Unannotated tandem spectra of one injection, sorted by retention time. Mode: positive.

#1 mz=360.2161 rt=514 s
strong (>30%): 163.075 105.033
medium (5-30%): 164.078
weak (<5%): 106.035 134.996 110.109 107.962

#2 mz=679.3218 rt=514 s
strong (>30%): 365.136 337.106
medium (5-30%): 366.141 338.109 367.143
weak (<5%): 676.610 339.110 308.191 284.275 125.099

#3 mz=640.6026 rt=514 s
strong (>30%): 623.508
medium (5-30%): 624.517 279.197 133.091 371.231 625.522 215.149 423.371 267.168 365.129

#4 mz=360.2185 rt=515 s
strong (>30%): 163.076
medium (5-30%): 105.033 164.080
weak (<5%): 106.036 104.965 139.872 159.120 278.112 343.231 358.077

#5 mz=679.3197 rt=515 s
strong (>30%): 365.136 337.105
medium (5-30%): 366.140 338.107
weak (<5%): 367.146 117.093 659.943 227.118 365.238 141.121

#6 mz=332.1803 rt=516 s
strong (>30%): 149.060
medium (5-30%): 105.034 150.063 106.036 194.162 209.115
weak (<5%): 121.065 308.886 95.049 151.056

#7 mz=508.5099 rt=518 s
strong (>30%): 491.430 492.433
medium (5-30%): 239.147 337.103 141.166 478.374 237.224 368.250 133.087 171.120

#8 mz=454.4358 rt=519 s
strong (>30%): 436.378 437.383
medium (5-30%): 136.077 196.134 239.148 93.071 142.124 281.237 179.105 408.322

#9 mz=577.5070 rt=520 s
strong (>30%): 568.935 569.436 571.409 173.154 569.943 269.718 233.173
medium (5-30%): 337.106 117.090 570.440

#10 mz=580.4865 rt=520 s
strong (>30%): 577.948 569.434 577.447 578.448 568.937 569.936 571.413 173.154 578.955
medium (5-30%): 231.195

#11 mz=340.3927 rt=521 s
strong (>30%): 338.109 163.076
medium (5-30%): 105.033 338.346 96.917 211.967 160.195 171.917 225.226
weak (<5%): 164.076

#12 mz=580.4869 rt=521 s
strong (>30%): 577.949 577.446 569.435 568.935 571.411 578.451 569.934
medium (5-30%): 173.153 571.913 115.112

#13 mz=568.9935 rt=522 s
strong (>30%): 173.153 231.195 269.720 115.112 241.202 327.761 299.242 301.223 117.091 289.237

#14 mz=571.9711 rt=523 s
strong (>30%): 173.155 568.934 569.437 337.101 231.196 569.940 214.157 272.195 115.113 269.720

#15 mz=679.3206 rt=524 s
strong (>30%): 365.136 337.104
medium (5-30%): 366.139 338.107
weak (<5%): 367.141 339.115 283.265 105.035 365.262 379.932

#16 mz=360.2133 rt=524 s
strong (>30%): 163.076
medium (5-30%): 105.033 164.079
weak (<5%): 106.036 163.117 221.115 149.060 91.053 109.949 327.150

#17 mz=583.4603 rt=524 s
strong (>30%): 580.426 579.926 580.927
medium (5-30%): 581.435 571.915 214.155 173.155 117.088 572.417 571.412

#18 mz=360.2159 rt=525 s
strong (>30%): 163.075
medium (5-30%): 105.034 164.078
weak (<5%): 106.038 223.106 255.101 324.319

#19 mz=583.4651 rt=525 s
strong (>30%): 580.424 579.924 580.928 581.432 571.421 571.922
medium (5-30%): 173.155 243.172 572.411 289.244

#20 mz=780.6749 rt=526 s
strong (>30%): 365.137 173.152 337.105 389.238
medium (5-30%): 175.131 429.284 777.589 233.178 772.590 255.158

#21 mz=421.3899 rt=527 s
strong (>30%): 217.158 337.104 218.157
medium (5-30%): 149.024 135.116 223.121 167.033 338.103 231.171 175.154

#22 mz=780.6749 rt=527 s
strong (>30%): 365.136 233.174 173.152 337.106 175.133 117.092
medium (5-30%): 778.589 231.203 234.179 338.113

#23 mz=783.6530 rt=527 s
strong (>30%): 781.093 780.600 781.599
medium (5-30%): 337.105 117.090 173.156 365.138 782.092 366.145 231.197

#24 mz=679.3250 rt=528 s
strong (>30%): 365.137 337.105
medium (5-30%): 366.141 338.107 339.110
weak (<5%): 367.139 283.266 230.870 260.236 608.468

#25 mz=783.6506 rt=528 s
strong (>30%): 781.096 780.594 781.598 365.135 782.085
medium (5-30%): 175.130 337.104 366.139 429.291 233.173

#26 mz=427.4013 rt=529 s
strong (>30%): 409.345
medium (5-30%): 410.353 173.099 131.084 411.360 394.356 165.155 393.273 137.141 138.086

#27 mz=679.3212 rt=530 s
strong (>30%): 365.136 337.105
medium (5-30%): 366.138 338.108 367.138 663.455
weak (<5%): 677.452 339.108 383.138 592.471

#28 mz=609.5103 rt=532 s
strong (>30%): 606.971 606.468 607.473 423.361 598.456 597.956
medium (5-30%): 424.366 173.153 607.973 598.958

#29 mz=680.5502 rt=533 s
strong (>30%): 365.136 337.105
medium (5-30%): 366.138 439.205 663.453 664.454 338.107 383.142
weak (<5%): 367.143 495.265

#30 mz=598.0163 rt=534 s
strong (>30%): 173.154 243.175 233.176 231.196 115.113 269.719 356.781 299.238
medium (5-30%): 270.220 115.076

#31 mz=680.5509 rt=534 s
strong (>30%): 365.136 337.105
medium (5-30%): 663.451 366.138 664.455 439.202 383.139 327.074 338.108 495.263

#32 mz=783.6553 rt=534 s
strong (>30%): 780.594 781.094 781.596 365.134 173.153
medium (5-30%): 782.097 115.110 117.091 366.140 174.156

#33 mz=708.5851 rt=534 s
strong (>30%): 365.136
medium (5-30%): 366.138 663.451 439.203 383.143 495.268 664.451 367.142
weak (<5%): 440.215 327.077

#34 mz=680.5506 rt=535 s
strong (>30%): 365.136 337.105 663.454
medium (5-30%): 366.139 664.455 383.142 439.202 338.108 327.078 665.463

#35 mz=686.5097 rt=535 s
strong (>30%): 376.216 611.418 413.258 683.498 666.512 243.174 290.720 95.080 240.160 362.890

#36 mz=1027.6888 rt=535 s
strong (>30%): 365.135
medium (5-30%): 366.141 685.433 686.440 440.205 367.138 664.470 663.470
weak (<5%): 703.416 687.441

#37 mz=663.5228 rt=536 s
strong (>30%): 327.076 607.392 383.140 439.200 251.045
medium (5-30%): 608.392 233.167 495.261 328.081 440.208

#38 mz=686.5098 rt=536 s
strong (>30%): 253.199 384.154 186.124 323.249 365.145 597.395 285.871 608.379 683.028 206.135

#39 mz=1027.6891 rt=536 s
strong (>30%): 365.136
medium (5-30%): 366.141 685.435 367.136 686.430
weak (<5%): 687.434 664.469 496.265 164.078 273.180

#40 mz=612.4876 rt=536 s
strong (>30%): 609.448 608.945 609.949 610.452
medium (5-30%): 610.954 173.153 214.153 600.429 600.935 231.196

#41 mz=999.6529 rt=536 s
strong (>30%): 337.104
medium (5-30%): 338.106 685.432 686.442 339.117
weak (<5%): 495.259 371.093 687.441 213.051 230.879

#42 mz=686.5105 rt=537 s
strong (>30%): 665.458 686.511 666.462 441.202 200.873 143.109 264.173 497.269 206.143 618.489

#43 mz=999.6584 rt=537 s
strong (>30%): 337.104 338.107
medium (5-30%): 685.443 686.440 339.108
weak (<5%): 495.277 997.761 357.276 919.676 828.023

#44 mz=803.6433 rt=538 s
strong (>30%): 141.114 733.503
medium (5-30%): 112.088 734.508 495.269 439.203 365.135 552.336 142.116 233.175

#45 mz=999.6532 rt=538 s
strong (>30%): 337.104
medium (5-30%): 338.107 685.436 686.435
weak (<5%): 339.110 664.457 687.447 766.491 548.853 386.161

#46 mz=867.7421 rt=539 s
strong (>30%): 173.156 231.192
medium (5-30%): 115.114 864.593 101.094 865.640 365.135 528.966 865.698 291.224

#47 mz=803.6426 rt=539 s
strong (>30%): 141.114 112.086
medium (5-30%): 551.326 495.268 733.505 365.129 734.515 496.273 233.166 801.536

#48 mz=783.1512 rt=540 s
strong (>30%): 780.595 781.098 781.598
medium (5-30%): 173.154 115.112 117.089 772.080 101.095 231.194 779.509

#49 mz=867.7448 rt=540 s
strong (>30%): 173.151 175.132 233.172 865.605 231.195 117.094 642.439 786.549 123.848 323.299

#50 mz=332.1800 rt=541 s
strong (>30%): 149.059
medium (5-30%): 105.033 150.063 106.034 131.077
weak (<5%): 107.038 306.904 151.063 182.892 313.181

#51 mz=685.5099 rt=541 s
strong (>30%): 665.460 664.454 439.212 141.116 384.149 609.417 383.140 666.458 241.209 575.461

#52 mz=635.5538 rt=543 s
strong (>30%): 626.974 627.469 173.157 472.864 243.174 629.457 627.974 628.971 617.481 633.493

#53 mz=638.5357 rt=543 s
strong (>30%): 635.991 636.492 635.488 636.992 269.715
medium (5-30%): 173.156 301.219 115.111 233.171 627.963

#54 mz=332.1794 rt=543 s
strong (>30%): 149.059
medium (5-30%): 105.034 150.064 106.034
weak (<5%): 110.103 282.950 295.195 276.169

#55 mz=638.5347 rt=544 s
strong (>30%): 635.488 635.991 636.493
medium (5-30%): 231.194 626.970 636.990 627.483 173.155 629.963 243.180

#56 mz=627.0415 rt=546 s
strong (>30%): 173.153 233.178 115.112 298.742 270.216 231.196 241.196 625.130 174.157 327.760

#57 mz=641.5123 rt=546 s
strong (>30%): 638.470 637.967 638.969
medium (5-30%): 639.470 629.957 629.456 639.973 369.266 630.459 272.197

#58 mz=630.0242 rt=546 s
strong (>30%): 627.478 173.155 627.978
medium (5-30%): 626.967 233.174 327.761 251.182 243.174 298.741 628.469

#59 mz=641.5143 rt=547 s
strong (>30%): 638.469 637.969 638.971
medium (5-30%): 639.473 173.153 629.454 629.958 639.970 115.112
weak (<5%): 243.175

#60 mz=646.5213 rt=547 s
strong (>30%): 337.106
medium (5-30%): 644.492 644.130 309.279 418.321 644.450 242.182 411.364 209.085 365.136

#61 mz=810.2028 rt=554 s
strong (>30%): 283.261 173.151 365.137 117.091 116.112 159.139 808.679
medium (5-30%): 808.571 251.201 807.821

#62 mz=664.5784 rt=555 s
strong (>30%): 655.999 173.151 661.460 117.089 505.336 349.161 656.489 551.335 664.581
medium (5-30%): 291.207

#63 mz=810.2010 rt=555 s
strong (>30%): 365.135 283.262 808.681 173.154 115.110 284.265 801.118 117.091 808.572 807.557

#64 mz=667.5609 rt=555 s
strong (>30%): 664.512 665.016 665.510 655.999
medium (5-30%): 666.019 173.155 233.175 656.993 656.499 231.194

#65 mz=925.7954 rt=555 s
strong (>30%): 922.014 923.016
medium (5-30%): 117.093 115.114 310.284 924.025 355.074 231.196 865.190 175.131

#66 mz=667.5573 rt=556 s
strong (>30%): 664.510 665.011 665.513
medium (5-30%): 656.497 656.003 173.153 666.014 233.175 117.090 243.177

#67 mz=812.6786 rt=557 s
strong (>30%): 810.113 809.615 810.620 811.118
medium (5-30%): 365.133 283.261 366.137 115.111 429.275 117.094

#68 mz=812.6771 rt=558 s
strong (>30%): 809.611 810.116 810.616
medium (5-30%): 173.153 365.137 811.120 809.693 337.096 117.092 283.266

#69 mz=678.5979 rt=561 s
strong (>30%): 365.136 337.105
medium (5-30%): 366.140 338.107
weak (<5%): 367.140 674.965 283.260 339.109 551.328 675.954

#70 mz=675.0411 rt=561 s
strong (>30%): 365.136 337.106
medium (5-30%): 366.134 671.463
weak (<5%): 283.260 670.984 671.986 671.891 672.587 415.979

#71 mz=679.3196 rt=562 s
strong (>30%): 365.136 337.105
medium (5-30%): 366.140 338.108
weak (<5%): 367.146 677.456 232.201 231.195 676.598 243.174

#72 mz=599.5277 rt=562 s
strong (>30%): 411.361 412.362
medium (5-30%): 295.188 365.137 131.086 105.069 195.101 283.258 111.080 135.082

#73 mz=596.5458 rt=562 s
strong (>30%): 411.363
medium (5-30%): 412.369 295.189 145.100 296.190 299.258 594.494 337.098 561.486 213.170

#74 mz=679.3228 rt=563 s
strong (>30%): 365.136 337.105
medium (5-30%): 366.141 338.107
weak (<5%): 367.142 677.450 117.093 231.193 255.227 339.108

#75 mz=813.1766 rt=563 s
strong (>30%): 810.118 810.616 809.612
medium (5-30%): 811.117 115.111 173.154 175.134 231.196 117.091 810.708

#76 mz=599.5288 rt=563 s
strong (>30%): 411.361
medium (5-30%): 412.361 597.466 289.286 365.134 498.840 281.247 107.967 267.148 519.384

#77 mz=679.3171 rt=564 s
strong (>30%): 365.137 337.104
medium (5-30%): 366.139 338.107 367.142
weak (<5%): 339.107 677.443 283.260 255.231 676.599

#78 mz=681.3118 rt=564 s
strong (>30%): 365.136 337.104
medium (5-30%): 366.140 338.108 367.144
weak (<5%): 283.258 117.091 107.970 255.237 380.257

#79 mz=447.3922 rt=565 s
strong (>30%): 149.024 167.032
medium (5-30%): 365.134 141.164 277.916 433.200 151.024 192.944 150.028 121.030

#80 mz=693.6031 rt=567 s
strong (>30%): 255.235 685.026 693.599 117.091 174.155 678.510 690.531 256.226 691.518 173.155

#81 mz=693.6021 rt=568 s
strong (>30%): 685.019 173.153 117.091 365.124 685.521 381.113 686.024 255.233 429.283 647.985

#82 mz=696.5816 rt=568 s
strong (>30%): 693.532 694.531 694.031
medium (5-30%): 695.032 117.091 685.014 233.168 175.126 231.194 115.112

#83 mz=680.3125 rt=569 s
strong (>30%): 365.136 337.105
medium (5-30%): 366.138 338.108
weak (<5%): 367.141 293.175 283.269 663.467 677.500 678.543

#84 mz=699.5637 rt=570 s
strong (>30%): 696.511 696.008 697.012
medium (5-30%): 697.519 173.153 698.005 365.131 688.480 231.195 309.278

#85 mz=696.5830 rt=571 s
strong (>30%): 694.034 693.531 694.535
medium (5-30%): 695.035 685.522 117.090 173.154 115.112 686.021
weak (<5%): 685.013

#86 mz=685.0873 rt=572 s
strong (>30%): 367.142 298.745 327.756 173.155 365.136 117.091 299.242 233.173 241.197 269.724

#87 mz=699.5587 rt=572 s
strong (>30%): 696.510 696.010 697.011
medium (5-30%): 697.513 173.153 687.998 231.191 687.492 698.002 115.112

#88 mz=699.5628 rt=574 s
strong (>30%): 696.510 696.011 697.010
medium (5-30%): 697.511 173.153 698.015 687.998
weak (<5%): 696.912 309.279 694.881

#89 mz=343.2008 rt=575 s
strong (>30%): 163.075 105.033
medium (5-30%): 164.076
weak (<5%): 91.055 175.958 133.082 162.875 189.052 257.141 107.967

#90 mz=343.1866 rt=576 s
strong (>30%): 163.075
medium (5-30%): 105.033 164.080 311.219
weak (<5%): 107.090 123.944 135.008 307.190 341.273 209.154

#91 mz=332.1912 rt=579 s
strong (>30%): 149.060
medium (5-30%): 105.034 150.063
weak (<5%): 106.036 267.171 107.962 178.987 296.191 151.063 197.976

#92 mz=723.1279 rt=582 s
strong (>30%): 283.262 381.105 720.624 173.153 721.322 117.092 177.091 337.098 175.132 284.267

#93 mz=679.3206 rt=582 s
strong (>30%): 365.136 337.106 366.138
medium (5-30%): 338.108 367.143
weak (<5%): 272.197 283.264 439.196 339.110 383.142

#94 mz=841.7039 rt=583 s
strong (>30%): 839.640 839.138 838.638 840.139 231.193
medium (5-30%): 175.131 233.176 115.108 486.357 261.707

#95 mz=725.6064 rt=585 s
strong (>30%): 722.551 723.054 723.554
medium (5-30%): 724.051 115.111 173.153 175.133 231.198 485.341 714.040

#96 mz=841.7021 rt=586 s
strong (>30%): 839.139 838.636 839.639 115.112
medium (5-30%): 231.197 840.135 387.268 232.197 243.936 173.153

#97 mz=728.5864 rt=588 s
strong (>30%): 725.532 725.031 726.035
medium (5-30%): 726.530 727.033 173.153 371.243 117.093
weak (<5%): 716.495 724.555

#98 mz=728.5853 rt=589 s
strong (>30%): 725.530 725.029 726.031
medium (5-30%): 726.532 727.038 243.174 173.151
weak (<5%): 716.514 115.110 383.104

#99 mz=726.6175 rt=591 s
strong (>30%): 725.029 723.556 723.051
medium (5-30%): 722.549 724.054 173.155 381.105 115.111 231.195 241.206

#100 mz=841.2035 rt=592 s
strong (>30%): 839.136 839.642 838.635
medium (5-30%): 115.111 117.095 173.151 270.280 174.159 216.928 369.262

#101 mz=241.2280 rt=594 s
strong (>30%): 123.115 126.066 105.037 207.051 163.071 179.105 216.188 236.964 121.096 124.122

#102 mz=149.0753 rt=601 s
strong (>30%): 149.075 105.044
medium (5-30%): 132.019 96.972 130.980 106.052 112.970 113.978 88.987 108.997

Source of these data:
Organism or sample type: Homo sapiens
Instrument: maXis
Study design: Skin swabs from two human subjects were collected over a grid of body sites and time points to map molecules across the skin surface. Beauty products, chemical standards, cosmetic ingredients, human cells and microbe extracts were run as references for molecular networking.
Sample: material: skin swab
Title: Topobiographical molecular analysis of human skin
